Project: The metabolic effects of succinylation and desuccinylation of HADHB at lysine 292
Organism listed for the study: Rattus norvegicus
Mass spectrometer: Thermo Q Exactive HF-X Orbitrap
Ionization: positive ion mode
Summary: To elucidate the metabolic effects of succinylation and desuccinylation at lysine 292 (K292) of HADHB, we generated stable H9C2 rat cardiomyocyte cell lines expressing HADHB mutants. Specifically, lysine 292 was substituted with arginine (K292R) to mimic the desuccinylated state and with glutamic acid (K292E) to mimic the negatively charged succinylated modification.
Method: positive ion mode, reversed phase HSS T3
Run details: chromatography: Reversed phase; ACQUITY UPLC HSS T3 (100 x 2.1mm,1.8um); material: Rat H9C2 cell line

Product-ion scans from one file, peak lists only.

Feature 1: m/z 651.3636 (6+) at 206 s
m/e | RA
:-: | :-:
359.0254 | 1.00
999.5288 | 0.58
576.3488 | 0.48
426.1937 | 0.41
925.4840 | 0.41
312.1533 | 0.39
500.2708 | 0.37
284.1241 | 0.36
356.1436 | 0.35
1000.5133 | 0.35
294.1828 | 0.34
643.3835 | 0.34
283.1754 | 0.33
301.0442 | 0.30
341.1439 | 0.30
707.9003 | 0.27
640.3287 | 0.27
708.4061 | 0.26
939.5145 | 0.26
584.3026 | 0.25
704.4354 | 0.24
310.1442 | 0.23
812.4368 | 0.22
270.1100 | 0.21
926.5125 | 0.21
643.8744 | 0.21
355.0710 | 0.20
284.1601 | 0.20

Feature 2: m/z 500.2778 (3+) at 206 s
m/e | RA
:-: | :-:
129.1019 | 1.00
120.0817 | 0.25
226.1180 | 0.23
157.1331 | 0.23
110.0721 | 0.22
570.2919 | 0.17
226.1548 | 0.16
828.3806 | 0.11
699.3448 | 0.09
209.0918 | 0.09
386.1807 | 0.09
243.1471 | 0.09
187.1075 | 0.08
201.1250 | 0.08
115.0869 | 0.08
356.2301 | 0.08
155.0811 | 0.07
104.0529 | 0.07
130.0503 | 0.07
112.0866 | 0.07
213.0852 | 0.07
127.0865 | 0.06
136.0758 | 0.06
208.1086 | 0.06
800.3911 | 0.06
183.1490 | 0.06
130.1060 | 0.06
341.2317 | 0.06

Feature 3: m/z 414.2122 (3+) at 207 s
m/e | RA
:-: | :-:
129.1016 | 1.00
86.0969 | 0.59
104.0528 | 0.46
120.0814 | 0.45
344.9753 | 0.35
155.0808 | 0.24
110.0721 | 0.14
226.1546 | 0.13
218.1491 | 0.11
104.1076 | 0.10
127.0865 | 0.09
201.1250 | 0.09
91.0579 | 0.08
519.2950 | 0.08
183.1490 | 0.07
130.1060 | 0.07
136.0622 | 0.07
211.1451 | 0.06
147.1131 | 0.06
302.1518 | 0.06
130.0503 | 0.06
136.0758 | 0.05
276.1718 | 0.05
448.2573 | 0.05
102.0551 | 0.05
169.0989 | 0.05
115.0869 | 0.05
302.8635 | 0.05

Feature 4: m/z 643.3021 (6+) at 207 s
m/e | RA
:-: | :-:
340.1855 | 1.00
608.3389 | 0.84
269.1594 | 0.53
380.1902 | 0.44
371.1934 | 0.41
304.6766 | 0.41
686.9645 | 0.38
687.2932 | 0.38
582.8950 | 0.34
301.0498 | 0.34
853.4534 | 0.34
453.2709 | 0.32
270.1100 | 0.29
687.6221 | 0.29
267.1091 | 0.28
353.1824 | 0.28
610.3574 | 0.28
2038.1039 | 0.27
724.9854 | 0.26
707.7791 | 0.26
825.4431 | 0.26
609.3388 | 0.25
739.4047 | 0.25
355.3872 | 0.25
1029.9570 | 0.24
289.1142 | 0.24
324.1393 | 0.24
468.8594 | 0.24

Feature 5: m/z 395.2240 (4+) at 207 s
m/e | RA
:-: | :-:
110.0711 | 1.00
129.1021 | 0.53
213.0854 | 0.34
251.1498 | 0.34
201.1222 | 0.32
226.1560 | 0.21
185.0909 | 0.21
223.1560 | 0.21
141.1016 | 0.20
366.1761 | 0.20
241.1612 | 0.18
130.0856 | 0.13
497.3091 | 0.12
441.2011 | 0.12
264.1717 | 0.12
147.1135 | 0.11
120.0803 | 0.11
853.4888 | 0.10
397.2569 | 0.10
260.1982 | 0.09
344.1460 | 0.09
625.3611 | 0.09
255.1578 | 0.08
161.1280 | 0.07
276.6801 | 0.07
178.1326 | 0.07
169.0972 | 0.07
229.1160 | 0.07

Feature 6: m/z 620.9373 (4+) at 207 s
m/e | RA
:-: | :-:
560.9201 | 1.00
213.0883 | 0.75
226.1190 | 0.68
240.1342 | 0.60
330.8449 | 0.56
185.0930 | 0.39
407.8520 | 0.38
446.8850 | 0.34
464.8984 | 0.29
183.1487 | 0.28
226.1553 | 0.27
216.1355 | 0.25
244.1293 | 0.24
195.1113 | 0.23
215.1395 | 0.23
231.0760 | 0.22
585.2588 | 0.22
209.0919 | 0.21
803.4139 | 0.20
222.1250 | 0.19
240.0991 | 0.19
344.1259 | 0.18
199.1072 | 0.18
475.8906 | 0.18
195.0767 | 0.17
198.1246 | 0.17
212.1036 | 0.17
578.9269 | 0.17

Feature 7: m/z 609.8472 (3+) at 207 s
m/e | RA
:-: | :-:
355.0700 | 1.00
285.0098 | 0.76
129.1018 | 0.65
299.0626 | 0.50
239.0950 | 0.38
800.4376 | 0.29
438.2501 | 0.25
221.0833 | 0.23
149.0451 | 0.21
982.5527 | 0.21
418.9941 | 0.20
213.0880 | 0.17
136.0622 | 0.15
167.0562 | 0.14
772.4344 | 0.14
155.0813 | 0.13
159.1127 | 0.12
185.0892 | 0.11
226.1546 | 0.11
281.0480 | 0.11
801.4310 | 0.11
187.1071 | 0.10
127.0861 | 0.10
141.1027 | 0.10
237.1354 | 0.10
344.9772 | 0.09
136.0758 | 0.09
983.5414 | 0.09

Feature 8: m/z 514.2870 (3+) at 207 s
m/e | RA
:-: | :-:
129.1019 | 1.00
213.0883 | 0.35
226.1555 | 0.24
110.0722 | 0.21
187.1074 | 0.20
201.1218 | 0.19
141.1015 | 0.16
147.1128 | 0.16
185.0927 | 0.13
130.0870 | 0.13
260.1971 | 0.12
120.0815 | 0.12
169.0968 | 0.11
226.1185 | 0.10
215.1035 | 0.10
228.1327 | 0.10
157.1332 | 0.10
155.0815 | 0.09
427.1770 | 0.09
183.1108 | 0.09
343.1616 | 0.08
127.0865 | 0.08
602.3431 | 0.08
330.1286 | 0.07
913.4818 | 0.07
487.3264 | 0.07
701.4142 | 0.07
115.0869 | 0.06

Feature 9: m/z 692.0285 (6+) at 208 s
m/e | RA
:-: | :-:
312.1533 | 1.00
700.3787 | 1.00
301.0218 | 0.99
426.2031 | 0.93
288.1194 | 0.75
445.3074 | 0.74
574.3488 | 0.73
314.1342 | 0.72
584.3026 | 0.71
744.4813 | 0.71
296.1261 | 0.69
297.1572 | 0.61
556.3427 | 0.60
4035.9639 | 0.58
297.1902 | 0.56
539.3046 | 0.56
640.3287 | 0.56
2394.5225 | 0.55
315.1647 | 0.54
1399.7389 | 0.53
775.4189 | 0.53
325.1881 | 0.52
1133.6246 | 0.50
751.3760 | 0.49
301.0555 | 0.49
412.2186 | 0.48
701.3945 | 0.47
708.6895 | 0.47

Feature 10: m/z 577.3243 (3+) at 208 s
m/e | RA
:-: | :-:
129.1019 | 1.00
120.0815 | 0.30
227.1039 | 0.18
201.1247 | 0.16
200.1391 | 0.12
275.1683 | 0.11
199.1072 | 0.10
216.0982 | 0.10
374.1722 | 0.09
147.0767 | 0.09
285.0095 | 0.08
130.0502 | 0.08
228.1326 | 0.08
355.0695 | 0.08
226.1551 | 0.07
129.0659 | 0.07
830.4492 | 0.06
130.1067 | 0.06
213.0878 | 0.06
573.3427 | 0.06
198.0889 | 0.06
297.1554 | 0.05
460.2483 | 0.05
229.1202 | 0.05
173.1280 | 0.05
311.1718 | 0.05
346.2122 | 0.05
299.0628 | 0.05

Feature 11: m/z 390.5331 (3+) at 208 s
m/e | RA
:-: | :-:
104.0529 | 1.00
129.1018 | 0.85
84.0809 | 0.77
120.0815 | 0.59
155.0810 | 0.40
448.2575 | 0.32
147.1130 | 0.28
130.0869 | 0.24
351.2023 | 0.16
226.1559 | 0.12
294.1820 | 0.12
177.1031 | 0.11
149.0241 | 0.11
127.0865 | 0.10
302.1518 | 0.09
515.2935 | 0.08
86.0970 | 0.08
449.2585 | 0.07
264.1720 | 0.07
258.1546 | 0.06
130.1057 | 0.05
110.0722 | 0.05
224.6297 | 0.05
813.4034 | 0.04
276.1725 | 0.04
195.1147 | 0.04
115.0869 | 0.04
268.8892 | 0.04

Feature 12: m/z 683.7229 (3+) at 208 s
m/e | RA
:-: | :-:
226.1557 | 1.00
155.0812 | 0.65
169.1342 | 0.62
154.0969 | 0.43
172.1073 | 0.42
171.1138 | 0.41
197.1286 | 0.41
359.0254 | 0.37
199.1073 | 0.34
182.0918 | 0.33
169.0969 | 0.27
141.1017 | 0.24
181.0967 | 0.21
355.2151 | 0.19
268.1664 | 0.18
258.1608 | 0.17
444.2601 | 0.17
711.4148 | 0.15
373.2205 | 0.15
612.3542 | 0.14
474.2692 | 0.13
200.1017 | 0.13
225.0436 | 0.12
300.1942 | 0.12
297.1901 | 0.11
367.1966 | 0.11
285.0106 | 0.11
375.2020 | 0.11

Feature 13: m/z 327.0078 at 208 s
m/e | RA
:-: | :-:
98.9840 | 1.00
174.9917 | 0.05
70.0658 | 0.03
84.0809 | 0.03
86.0970 | 0.03

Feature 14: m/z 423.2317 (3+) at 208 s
m/e | RA
:-: | :-:
104.0531 | 1.00
423.2339 | 0.79
110.0710 | 0.66
143.0815 | 0.52
175.1188 | 0.50
146.0635 | 0.49
129.1021 | 0.29
255.1103 | 0.29
213.0853 | 0.27
279.1969 | 0.25
98.0603 | 0.25
174.0590 | 0.21
445.1848 | 0.21
251.1496 | 0.21
112.0868 | 0.21
120.0803 | 0.20
655.3889 | 0.19
115.0871 | 0.19
223.1556 | 0.16
173.1282 | 0.15
185.0902 | 0.14
158.0933 | 0.14
191.0840 | 0.13
401.2897 | 0.13
116.0716 | 0.12
147.1131 | 0.11
427.1870 | 0.10
288.2032 | 0.09

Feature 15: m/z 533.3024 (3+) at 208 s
m/e | RA
:-: | :-:
129.1018 | 1.00
157.1328 | 0.40
226.1180 | 0.39
185.1281 | 0.20
941.4679 | 0.18
209.0907 | 0.17
570.3059 | 0.16
683.3837 | 0.16
120.0812 | 0.15
499.2608 | 0.14
110.0719 | 0.13
243.1471 | 0.12
253.1655 | 0.11
812.4397 | 0.10
356.2285 | 0.10
913.4797 | 0.09
226.1543 | 0.09
492.8809 | 0.08
369.1505 | 0.08
699.3429 | 0.08
757.3385 | 0.08
189.1232 | 0.08
197.1635 | 0.08
306.9197 | 0.08
828.3776 | 0.08
208.1084 | 0.07
705.4020 | 0.07
1055.5085 | 0.06

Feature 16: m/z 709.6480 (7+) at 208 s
m/e | RA
:-: | :-:
700.3981 | 1.00
630.8619 | 0.43
700.8919 | 0.42
699.9013 | 0.36
678.8987 | 0.29
596.2641 | 0.24
687.8931 | 0.24
344.1260 | 0.24
691.3927 | 0.20
688.3970 | 0.20
585.2437 | 0.19
355.1572 | 0.18
701.3945 | 0.17
679.3928 | 0.15
568.2798 | 0.14
687.3899 | 0.13
726.3914 | 0.13
655.7343 | 0.13
773.8912 | 0.12
785.4122 | 0.12
1004.5342 | 0.12
573.3600 | 0.12
467.2180 | 0.12
2627.7717 | 0.12
999.4949 | 0.12
686.9064 | 0.12
1139.5894 | 0.11
701.9133 | 0.11

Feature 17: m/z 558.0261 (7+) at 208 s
m/e | RA
:-: | :-:
427.2196 | 1.00
688.3792 | 0.91
657.3195 | 0.89
283.1744 | 0.74
339.2377 | 0.71
1037.5209 | 0.64
270.1100 | 0.63
426.1936 | 0.61
284.1241 | 0.61
312.1533 | 0.59
526.2885 | 0.57
397.2570 | 0.55
688.8820 | 0.53
294.1828 | 0.53
576.3488 | 0.52
939.5145 | 0.50
1038.5261 | 0.45
640.3286 | 0.44
316.1341 | 0.43
270.1815 | 0.43
643.3835 | 0.42
280.1661 | 0.42
412.2275 | 0.37
775.9058 | 0.37
1151.6188 | 0.36
584.3177 | 0.35
689.3869 | 0.35
301.0442 | 0.34

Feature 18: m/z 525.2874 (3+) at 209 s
m/e | RA
:-: | :-:
525.2915 | 1.00
129.1019 | 0.22
120.0816 | 0.13
226.1556 | 0.07
130.0504 | 0.06
110.0719 | 0.06
147.0770 | 0.06
213.0878 | 0.05
141.1016 | 0.05
169.0966 | 0.04
393.9204 | 0.04
187.1075 | 0.03
185.0936 | 0.03
136.0758 | 0.03
235.1061 | 0.03
115.0869 | 0.02
127.0865 | 0.02
147.1131 | 0.02
201.1219 | 0.02
155.0811 | 0.02
169.1343 | 0.02
121.0851 | 0.02
199.1072 | 0.02
628.3408 | 0.02
850.4366 | 0.02
378.8962 | 0.02
130.0869 | 0.02
521.3080 | 0.02

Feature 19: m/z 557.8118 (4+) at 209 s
m/e | RA
:-: | :-:
226.1560 | 1.00
213.0856 | 0.75
173.1286 | 0.45
185.0912 | 0.43
201.1222 | 0.37
169.1346 | 0.35
187.1079 | 0.29
183.1495 | 0.24
155.0816 | 0.23
251.1512 | 0.21
227.1008 | 0.21
199.1076 | 0.20
167.0824 | 0.20
427.2216 | 0.19
200.1397 | 0.19
526.2884 | 0.18
197.1285 | 0.18
312.1532 | 0.17
270.1099 | 0.17
1037.5206 | 0.16
657.3232 | 0.16
284.1241 | 0.16
339.2376 | 0.15
211.1452 | 0.15
183.1118 | 0.15
283.1753 | 0.15
260.1978 | 0.14
280.1660 | 0.14

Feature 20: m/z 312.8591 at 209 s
m/e | RA
:-: | :-:
167.9950 | 1.00
176.0537 | 0.77
130.0485 | 0.70
177.0565 | 0.67
145.0608 | 0.64
229.9259 | 0.53
131.0527 | 0.36
266.1229 | 0.24
199.1796 | 0.18
181.0832 | 0.18
136.0759 | 0.16
204.1347 | 0.16
301.0161 | 0.13
178.1044 | 0.13
168.9951 | 0.13
143.1183 | 0.13
133.1009 | 0.12
266.1555 | 0.12
290.9487 | 0.12
148.0601 | 0.11
162.0230 | 0.11
137.0799 | 0.11
178.0584 | 0.10

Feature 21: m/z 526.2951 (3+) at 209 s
m/e | RA
:-: | :-:
129.1020 | 1.00
526.2884 | 0.74
110.0710 | 0.57
213.0852 | 0.39
120.0802 | 0.32
226.1555 | 0.30
141.1016 | 0.23
378.8959 | 0.20
169.0962 | 0.15
251.1504 | 0.15
185.0907 | 0.14
147.1130 | 0.13
393.9207 | 0.13
187.1080 | 0.13
260.1956 | 0.11
235.1091 | 0.10
201.1239 | 0.10
130.0857 | 0.09
127.0865 | 0.09
223.1556 | 0.09
155.0811 | 0.08
215.1029 | 0.07
628.3577 | 0.07
497.3050 | 0.07
214.0905 | 0.07
427.1776 | 0.06
136.0758 | 0.06
130.1060 | 0.06

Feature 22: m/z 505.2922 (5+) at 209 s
m/e | RA
:-: | :-:
197.1281 | 1.00
301.0610 | 0.52
289.0288 | 0.51
183.1488 | 0.48
211.1443 | 0.45
359.1641 | 0.39
296.1961 | 0.36
227.1033 | 0.36
299.0621 | 0.32
199.1072 | 0.26
346.9738 | 0.25
192.0099 | 0.25
213.0886 | 0.23
226.1558 | 0.21
300.0597 | 0.20
187.1075 | 0.16
187.0718 | 0.16
201.1251 | 0.16
324.2270 | 0.15
359.1057 | 0.15
179.0497 | 0.14
177.0324 | 0.13
418.9944 | 0.13
284.1241 | 0.12
361.0273 | 0.11
283.0475 | 0.11
417.0401 | 0.11
195.1118 | 0.11

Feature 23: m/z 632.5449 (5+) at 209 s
m/e | RA
:-: | :-:
226.1554 | 1.00
227.1026 | 0.42
426.2041 | 0.42
302.1350 | 0.35
312.1533 | 0.33
270.1100 | 0.31
728.4342 | 0.29
296.1972 | 0.28
857.4554 | 0.26
698.3732 | 0.24
832.4373 | 0.24
753.4142 | 0.21
729.4272 | 0.19
260.1978 | 0.19
228.1330 | 0.19
718.3878 | 0.18
640.3286 | 0.17
412.2185 | 0.17
812.4118 | 0.17
284.1241 | 0.16
313.1562 | 0.16
427.1872 | 0.16
283.1754 | 0.15
301.0386 | 0.15
525.3048 | 0.14
914.5203 | 0.14
324.2270 | 0.14
341.1439 | 0.14

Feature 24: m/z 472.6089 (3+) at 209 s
m/e | RA
:-: | :-:
472.6088 | 1.00
175.1188 | 1.00
116.0715 | 0.52
488.3214 | 0.45
568.2806 | 0.40
112.0867 | 0.38
144.0659 | 0.36
293.1562 | 0.36
732.4416 | 0.35
158.0932 | 0.32
217.1324 | 0.31
115.0871 | 0.30
425.2218 | 0.29
550.8197 | 0.28
635.3823 | 0.27
496.2948 | 0.27
667.3500 | 0.27
102.0552 | 0.26
173.1281 | 0.22
271.1749 | 0.22
639.3563 | 0.22
120.0815 | 0.21
129.1020 | 0.21
126.0548 | 0.21
279.1566 | 0.19
508.2695 | 0.19
245.1297 | 0.18
540.2851 | 0.17

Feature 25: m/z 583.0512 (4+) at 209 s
m/e | RA
:-: | :-:
213.0880 | 1.00
427.1851 | 0.53
187.1073 | 0.48
185.0928 | 0.38
226.1553 | 0.35
725.3843 | 0.30
497.2702 | 0.23
215.1029 | 0.23
382.2428 | 0.22
283.1744 | 0.20
324.1454 | 0.20
852.4348 | 0.19
312.1535 | 0.18
251.1492 | 0.17
223.1561 | 0.16
265.1651 | 0.15
330.1266 | 0.14
183.1483 | 0.13
397.2566 | 0.13
498.2587 | 0.12
201.1250 | 0.11
610.3572 | 0.11
428.1841 | 0.11
260.1978 | 0.10
963.4572 | 0.10
398.2021 | 0.10
726.3912 | 0.10
364.2372 | 0.09

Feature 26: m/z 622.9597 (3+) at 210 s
m/e | RA
:-: | :-:
129.1018 | 1.00
226.1552 | 0.28
136.0622 | 0.27
155.0808 | 0.27
213.0878 | 0.15
169.1340 | 0.14
227.1036 | 0.14
201.1217 | 0.13
197.1289 | 0.13
136.0758 | 0.11
233.1143 | 0.10
141.1015 | 0.09
187.1075 | 0.09
134.0438 | 0.08
316.1581 | 0.08
722.3311 | 0.07
181.0963 | 0.07
430.2460 | 0.07
199.1072 | 0.07
284.1240 | 0.07
185.0935 | 0.07
302.1518 | 0.06
226.1193 | 0.06
200.1396 | 0.06
913.4522 | 0.06
357.1992 | 0.06
183.1145 | 0.05
169.0989 | 0.05

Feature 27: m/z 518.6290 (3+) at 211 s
m/e | RA
:-: | :-:
129.1019 | 1.00
226.1555 | 0.48
201.1221 | 0.46
212.1034 | 0.43
141.1015 | 0.41
147.1130 | 0.39
200.1396 | 0.33
228.1331 | 0.32
299.0634 | 0.30
343.1617 | 0.29
280.1646 | 0.27
628.3420 | 0.26
260.1973 | 0.25
130.0868 | 0.25
602.3453 | 0.24
229.1158 | 0.23
183.1117 | 0.22
487.3267 | 0.21
169.0967 | 0.21
423.1874 | 0.17
374.2440 | 0.16
297.1898 | 0.13
497.3125 | 0.13
224.1751 | 0.13
115.0870 | 0.13
357.2132 | 0.12
167.0821 | 0.12
241.1604 | 0.12

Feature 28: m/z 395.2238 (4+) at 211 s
m/e | RA
:-: | :-:
110.0720 | 1.00
129.1018 | 0.74
213.0884 | 0.35
201.1216 | 0.28
251.1492 | 0.27
226.1548 | 0.25
120.0813 | 0.23
141.1013 | 0.20
223.1551 | 0.20
366.1766 | 0.19
185.0934 | 0.18
462.2697 | 0.16
155.0806 | 0.14
241.1602 | 0.14
144.1008 | 0.13
264.1717 | 0.13
130.0868 | 0.12
397.2579 | 0.11
147.1131 | 0.11
497.3050 | 0.10
161.1279 | 0.10
625.3755 | 0.10
441.1999 | 0.09
853.4798 | 0.09
308.1949 | 0.09
136.0622 | 0.09
169.0966 | 0.09
510.3422 | 0.08

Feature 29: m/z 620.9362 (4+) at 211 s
m/e | RA
:-: | :-:
560.9069 | 1.00
213.0853 | 0.94
226.1193 | 0.77
240.1350 | 0.70
330.8448 | 0.62
407.8538 | 0.52
185.0909 | 0.50
446.8823 | 0.40
183.1489 | 0.38
464.8968 | 0.35
226.1553 | 0.30
195.1116 | 0.28
216.1328 | 0.27
585.2588 | 0.27
209.0919 | 0.25
199.1072 | 0.25
244.1311 | 0.25
475.8795 | 0.24
212.1036 | 0.24
222.1250 | 0.23
344.1259 | 0.22
425.8632 | 0.21
215.1402 | 0.20
231.0760 | 0.20
578.9269 | 0.19
195.0767 | 0.18
187.1075 | 0.18
173.1283 | 0.17

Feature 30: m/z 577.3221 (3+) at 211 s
m/e | RA
:-: | :-:
129.1019 | 1.00
120.0815 | 0.30
201.1220 | 0.20
227.1040 | 0.18
200.1392 | 0.13
275.1693 | 0.10
216.0982 | 0.10
199.1075 | 0.10
374.1736 | 0.08
228.1324 | 0.08
129.0658 | 0.08
130.0502 | 0.08
147.0764 | 0.07
830.4326 | 0.06
460.2477 | 0.06
573.3311 | 0.06
226.1557 | 0.06
229.1158 | 0.05
297.1556 | 0.05
283.1751 | 0.05
285.0094 | 0.05
346.2124 | 0.05
311.1734 | 0.05
130.1066 | 0.05
173.1276 | 0.05
183.1121 | 0.05
198.0881 | 0.05
588.2609 | 0.05

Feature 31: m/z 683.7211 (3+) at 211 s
m/e | RA
:-: | :-:
226.1556 | 1.00
155.0809 | 0.74
359.0245 | 0.72
169.1339 | 0.59
171.1138 | 0.46
154.0966 | 0.41
197.1281 | 0.37
172.1073 | 0.35
199.1070 | 0.31
182.0915 | 0.30
169.0968 | 0.28
141.1015 | 0.27
225.0424 | 0.26
355.0709 | 0.23
355.2131 | 0.20
285.0113 | 0.20
181.0963 | 0.18
239.0948 | 0.18
444.2582 | 0.18
149.0455 | 0.18
213.0886 | 0.17
429.0876 | 0.17
268.1670 | 0.15
258.1610 | 0.15
299.0610 | 0.14
612.3492 | 0.14
711.4136 | 0.13
373.2202 | 0.13

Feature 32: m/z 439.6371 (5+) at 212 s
m/e | RA
:-: | :-:
226.1559 | 1.00
227.1005 | 0.96
251.1499 | 0.92
199.1072 | 0.82
213.0847 | 0.62
722.4182 | 0.58
223.1548 | 0.49
397.2570 | 0.43
292.0868 | 0.42
472.1901 | 0.40
463.2322 | 0.39
435.2324 | 0.39
183.1491 | 0.33
185.0908 | 0.32
358.1433 | 0.30
246.0919 | 0.29
200.1397 | 0.29
177.0324 | 0.26
191.0850 | 0.26
293.0807 | 0.26
229.1536 | 0.25
326.1723 | 0.25
510.3423 | 0.25
207.1132 | 0.24
156.0769 | 0.23
260.1978 | 0.23
357.1268 | 0.22
167.0800 | 0.22

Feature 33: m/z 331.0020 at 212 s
m/e | RA
:-: | :-:
98.9840 | 1.00
253.1306 | 0.57
84.0815 | 0.05
192.0095 | 0.04
70.0659 | 0.04
176.9887 | 0.04
254.1331 | 0.03
86.0972 | 0.03
100.9886 | 0.03
113.1076 | 0.03
136.0622 | 0.02
199.0861 | 0.02
210.0951 | 0.02
110.0721 | 0.02

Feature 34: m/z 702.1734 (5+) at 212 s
m/e | RA
:-: | :-:
527.3151 | 1.00
427.1847 | 0.95
852.4318 | 0.81
441.1950 | 0.65
963.4575 | 0.50
242.1854 | 0.45
251.1501 | 0.44
739.4047 | 0.38
428.1842 | 0.35
795.4313 | 0.34
800.4399 | 0.32
528.3293 | 0.32
853.4534 | 0.32
270.1100 | 0.29
312.1533 | 0.27
283.1754 | 0.27
324.1456 | 0.26
428.2508 | 0.26
256.1280 | 0.26
967.5153 | 0.25
269.1594 | 0.25
284.1241 | 0.24
583.3485 | 0.23
398.2108 | 0.23
812.4119 | 0.22
799.8325 | 0.22
260.1978 | 0.22
256.1632 | 0.22

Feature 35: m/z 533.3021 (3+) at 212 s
m/e | RA
:-: | :-:
129.1020 | 1.00
226.1186 | 0.31
157.1331 | 0.27
120.0803 | 0.19
110.0711 | 0.19
185.1287 | 0.13
941.4689 | 0.12
683.3874 | 0.12
226.1559 | 0.10
570.2895 | 0.10
492.8822 | 0.10
209.0896 | 0.09
499.2614 | 0.09
115.0869 | 0.09
253.1660 | 0.09
306.9211 | 0.08
243.1431 | 0.08
155.0811 | 0.08
112.0866 | 0.07
127.0865 | 0.07
208.1086 | 0.06
213.0852 | 0.06
913.4818 | 0.06
288.9084 | 0.06
369.1519 | 0.06
474.8669 | 0.06
469.3173 | 0.06
189.1238 | 0.06

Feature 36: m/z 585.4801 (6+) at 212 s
m/e | RA
:-: | :-:
527.3167 | 1.00
242.1859 | 0.84
441.1996 | 0.78
427.1751 | 0.73
251.1498 | 0.57
852.4345 | 0.53
324.1468 | 0.51
482.2391 | 0.39
397.2570 | 0.38
583.3334 | 0.36
284.1241 | 0.34
795.4312 | 0.34
509.3043 | 0.33
260.1978 | 0.32
853.4533 | 0.32
326.1723 | 0.31
593.2433 | 0.30
963.4574 | 0.30
283.1754 | 0.28
330.1287 | 0.28
967.5152 | 0.28
256.1676 | 0.27
753.4142 | 0.26
528.3162 | 0.25
270.1100 | 0.25
312.1533 | 0.24
381.1389 | 0.22
499.3232 | 0.22

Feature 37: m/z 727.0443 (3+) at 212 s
m/e | RA
:-: | :-:
253.1305 | 1.00
212.1030 | 0.99
161.0925 | 0.90
213.0879 | 0.89
226.1550 | 0.56
331.1087 | 0.53
231.0980 | 0.31
200.1389 | 0.27
167.0815 | 0.26
274.1765 | 0.26
185.0926 | 0.25
967.5967 | 0.25
155.0807 | 0.24
280.1651 | 0.24
325.1880 | 0.22
183.1485 | 0.21
270.1089 | 0.19
854.5040 | 0.19
201.1250 | 0.19
485.2657 | 0.18
812.4116 | 0.16
968.5819 | 0.16
155.1184 | 0.16
187.1460 | 0.16
187.1075 | 0.16
184.1080 | 0.15
169.1343 | 0.14
426.2030 | 0.14

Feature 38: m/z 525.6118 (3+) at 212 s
m/e | RA
:-: | :-:
129.1018 | 1.00
120.0815 | 0.58
213.0887 | 0.45
110.0720 | 0.31
393.9209 | 0.31
226.1558 | 0.29
141.1013 | 0.24
378.8950 | 0.23
187.1065 | 0.20
185.0908 | 0.18
169.0965 | 0.18
115.0869 | 0.17
235.1051 | 0.16
147.1127 | 0.16
127.0865 | 0.14
136.0758 | 0.13
130.0869 | 0.12
155.0811 | 0.12
112.0509 | 0.12
262.1187 | 0.10
260.1978 | 0.10
130.0503 | 0.10
521.3080 | 0.09
427.1776 | 0.09
183.1118 | 0.08
636.3292 | 0.08
201.1220 | 0.08
121.0836 | 0.08

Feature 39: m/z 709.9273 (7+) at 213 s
m/e | RA
:-: | :-:
700.4042 | 1.00
700.9046 | 0.79
629.3228 | 0.56
885.4542 | 0.40
699.9013 | 0.38
828.9163 | 0.36
1006.5195 | 0.36
1006.9996 | 0.35
701.3945 | 0.35
679.3737 | 0.35
829.4033 | 0.35
933.4539 | 0.32
344.1260 | 0.31
643.3135 | 0.29
1286.6177 | 0.28
991.5037 | 0.28
693.3680 | 0.27
369.1825 | 0.26
678.8798 | 0.26
773.3831 | 0.26
774.4000 | 0.25
812.4119 | 0.25
1166.4868 | 0.25
999.0201 | 0.25
346.1427 | 0.25
885.9352 | 0.25
1101.5430 | 0.24
667.3508 | 0.24

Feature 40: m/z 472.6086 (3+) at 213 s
m/e | RA
:-: | :-:
472.6088 | 1.00
175.1190 | 0.95
116.0702 | 0.48
488.3208 | 0.47
732.4402 | 0.41
112.0867 | 0.40
568.2800 | 0.40
144.0659 | 0.34
129.1021 | 0.32
217.1326 | 0.32
115.0872 | 0.31
293.1560 | 0.30
158.0934 | 0.30
667.3530 | 0.29
425.2212 | 0.28
173.1285 | 0.27
102.0554 | 0.26
496.2975 | 0.25
635.3849 | 0.25
120.0802 | 0.24
639.3538 | 0.24
550.8199 | 0.23
271.1750 | 0.22
332.1600 | 0.19
508.2711 | 0.19
540.2870 | 0.19
126.0549 | 0.18
381.9068 | 0.18

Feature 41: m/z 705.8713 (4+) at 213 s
m/e | RA
:-: | :-:
213.0885 | 1.00
309.1257 | 0.60
226.1552 | 0.45
728.4396 | 0.25
201.1223 | 0.25
200.1395 | 0.24
312.1523 | 0.24
426.2020 | 0.24
229.1193 | 0.23
857.4577 | 0.19
911.4689 | 0.18
270.1100 | 0.16
812.4149 | 0.16
584.3019 | 0.12
284.1245 | 0.12
353.1149 | 0.12
215.1041 | 0.12
415.1778 | 0.11
263.1184 | 0.11
283.1753 | 0.11
266.1136 | 0.11
344.1465 | 0.11
381.1389 | 0.11
1026.5234 | 0.11
341.1438 | 0.10
214.0905 | 0.10
839.4424 | 0.10
1084.5901 | 0.10

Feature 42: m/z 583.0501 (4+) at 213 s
m/e | RA
:-: | :-:
213.0855 | 1.00
427.1768 | 0.51
226.1563 | 0.48
187.1075 | 0.46
185.0912 | 0.40
725.3860 | 0.32
215.1028 | 0.28
183.1485 | 0.25
497.2685 | 0.24
312.1532 | 0.22
382.2436 | 0.21
852.4370 | 0.21
324.1455 | 0.20
227.1044 | 0.18
428.1841 | 0.18
283.1753 | 0.17
265.1655 | 0.17
251.1500 | 0.16
330.1286 | 0.14
963.4572 | 0.14
498.2708 | 0.13
199.1072 | 0.13
397.2570 | 0.12
201.1220 | 0.12
364.2297 | 0.12
200.1397 | 0.11
223.1556 | 0.11
270.1099 | 0.11

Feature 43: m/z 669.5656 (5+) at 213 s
m/e | RA
:-: | :-:
728.4351 | 1.00
426.2024 | 0.89
857.4855 | 0.79
640.3279 | 0.75
412.2186 | 0.66
312.1528 | 0.61
925.4916 | 0.58
270.1092 | 0.55
698.3768 | 0.55
926.0010 | 0.54
284.1240 | 0.54
939.5151 | 0.53
775.9094 | 0.52
812.4123 | 0.47
459.3287 | 0.42
839.4683 | 0.40
1084.5975 | 0.40
911.4721 | 0.40
739.4026 | 0.39
729.4314 | 0.39
341.1432 | 0.39
381.1341 | 0.39
282.1798 | 0.35
260.1971 | 0.34
825.4412 | 0.34
266.1136 | 0.34
698.8671 | 0.33
525.3096 | 0.33

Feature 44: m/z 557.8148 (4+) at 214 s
m/e | RA
:-: | :-:
226.1559 | 1.00
213.0885 | 0.69
187.1078 | 0.60
185.0907 | 0.34
173.1283 | 0.31
201.1220 | 0.30
227.1044 | 0.28
251.1500 | 0.23
155.0811 | 0.23
199.1072 | 0.22
169.1344 | 0.21
183.1491 | 0.19
339.2376 | 0.18
167.0800 | 0.17
215.1030 | 0.17
301.0330 | 0.17
181.0963 | 0.16
427.2156 | 0.16
1037.5208 | 0.16
312.1532 | 0.15
197.1285 | 0.15
159.0923 | 0.14
195.1118 | 0.14
383.9178 | 0.13
211.1452 | 0.12
283.1753 | 0.12
330.1286 | 0.12
284.1241 | 0.12

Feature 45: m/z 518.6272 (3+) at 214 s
m/e | RA
:-: | :-:
129.1016 | 1.00
299.0625 | 0.50
201.1245 | 0.49
226.1552 | 0.45
141.1029 | 0.40
213.0878 | 0.36
147.1129 | 0.31
200.1391 | 0.30
212.1031 | 0.27
229.1188 | 0.26
343.1609 | 0.26
228.1355 | 0.25
628.3412 | 0.25
260.1968 | 0.23
130.0866 | 0.22
602.3427 | 0.22
149.0453 | 0.18
169.0965 | 0.18
487.3253 | 0.17
183.1137 | 0.17
167.0548 | 0.17
344.9763 | 0.16
280.1635 | 0.16
374.2421 | 0.16
357.2106 | 0.14
241.1605 | 0.13
115.0866 | 0.13
110.0721 | 0.13

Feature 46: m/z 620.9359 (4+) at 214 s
m/e | RA
:-: | :-:
560.9197 | 1.00
213.0886 | 0.79
330.8440 | 0.60
226.1195 | 0.53
407.8516 | 0.49
240.1356 | 0.41
226.1560 | 0.40
464.8950 | 0.36
185.0932 | 0.34
446.8868 | 0.32
173.1283 | 0.26
231.0760 | 0.26
183.1491 | 0.26
578.9269 | 0.24
197.1285 | 0.20
215.1402 | 0.20
227.1007 | 0.19
201.1250 | 0.19
222.1250 | 0.19
244.1311 | 0.18
475.8795 | 0.18
240.0991 | 0.17
205.0993 | 0.17
366.9160 | 0.17
199.1072 | 0.16
209.0919 | 0.16
796.4194 | 0.16
187.1075 | 0.15

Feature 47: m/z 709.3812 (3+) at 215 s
m/e | RA
:-: | :-:
213.0885 | 1.00
175.1186 | 0.90
200.1395 | 0.71
155.0810 | 0.56
226.1554 | 0.51
228.1329 | 0.51
274.1857 | 0.43
183.1117 | 0.43
284.1253 | 0.42
185.0930 | 0.41
226.1195 | 0.38
202.0835 | 0.38
629.3243 | 0.36
155.1180 | 0.34
240.1347 | 0.31
187.0714 | 0.28
187.1075 | 0.27
183.1490 | 0.27
171.1140 | 0.26
159.0772 | 0.24
240.0990 | 0.23
201.1220 | 0.23
242.1853 | 0.22
169.0966 | 0.22
152.1443 | 0.22
933.4536 | 0.22
829.4031 | 0.20
692.8585 | 0.20

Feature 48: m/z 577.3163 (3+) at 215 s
m/e | RA
:-: | :-:
129.1020 | 1.00
213.0882 | 0.19
120.0816 | 0.18
201.1218 | 0.15
285.0104 | 0.12
227.1039 | 0.12
226.1551 | 0.10
200.1398 | 0.10
127.0866 | 0.09
355.0711 | 0.09
187.1071 | 0.09
199.1080 | 0.08
185.0930 | 0.08
155.0811 | 0.07
239.0951 | 0.07
299.0633 | 0.06
141.1016 | 0.06
228.1329 | 0.06
183.1488 | 0.05
130.1062 | 0.05
242.1853 | 0.05
136.0758 | 0.05
229.1163 | 0.04
183.1118 | 0.04
374.1745 | 0.04
216.0987 | 0.04
283.1753 | 0.04
215.1030 | 0.04

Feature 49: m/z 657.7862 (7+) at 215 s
m/e | RA
:-: | :-:
426.2005 | 1.00
643.3815 | 0.93
576.3493 | 0.76
643.8919 | 0.50
640.3287 | 0.48
412.2185 | 0.45
381.1389 | 0.38
812.4119 | 0.38
326.1723 | 0.34
511.2843 | 0.34
430.2461 | 0.33
707.9003 | 0.33
539.2912 | 0.32
525.3048 | 0.31
821.9662 | 0.31
344.1465 | 0.30
441.2000 | 0.29
686.9644 | 0.29
705.4601 | 0.28
699.4047 | 0.28
398.2022 | 0.28
693.3484 | 0.27
1285.7263 | 0.27
817.5319 | 0.26
560.9065 | 0.25
1550.7697 | 0.25
704.4554 | 0.25
577.3452 | 0.25

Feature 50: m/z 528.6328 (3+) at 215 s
m/e | RA
:-: | :-:
129.1019 | 1.00
120.0816 | 0.58
213.0883 | 0.33
226.1565 | 0.27
110.0721 | 0.26
195.0789 | 0.25
228.1326 | 0.23
200.1394 | 0.19
201.1242 | 0.16
185.0927 | 0.15
183.1489 | 0.15
147.1128 | 0.13
183.1118 | 0.12
171.1138 | 0.11
199.1072 | 0.10
130.0869 | 0.10
127.0865 | 0.10
136.0758 | 0.10
343.1617 | 0.10
141.1014 | 0.10
155.0811 | 0.09
260.1978 | 0.09
187.1075 | 0.09
211.1089 | 0.08
658.3556 | 0.08
374.2367 | 0.08
130.1060 | 0.07
160.0422 | 0.07

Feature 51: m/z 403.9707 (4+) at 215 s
m/e | RA
:-: | :-:
289.0246 | 1.00
129.1021 | 0.86
112.0512 | 0.85
174.0761 | 0.72
120.0803 | 0.58
271.0177 | 0.46
341.2671 | 0.39
251.1495 | 0.35
223.1556 | 0.28
235.1061 | 0.24
213.0852 | 0.24
159.0772 | 0.22
363.0461 | 0.21
185.0908 | 0.20
141.1014 | 0.20
226.1558 | 0.19
218.0246 | 0.17
192.0099 | 0.17
130.0869 | 0.16
307.0366 | 0.16
243.0210 | 0.15
366.1777 | 0.14
169.1343 | 0.14
147.1112 | 0.13
247.9843 | 0.13
475.1781 | 0.13
397.2569 | 0.13
136.0622 | 0.12
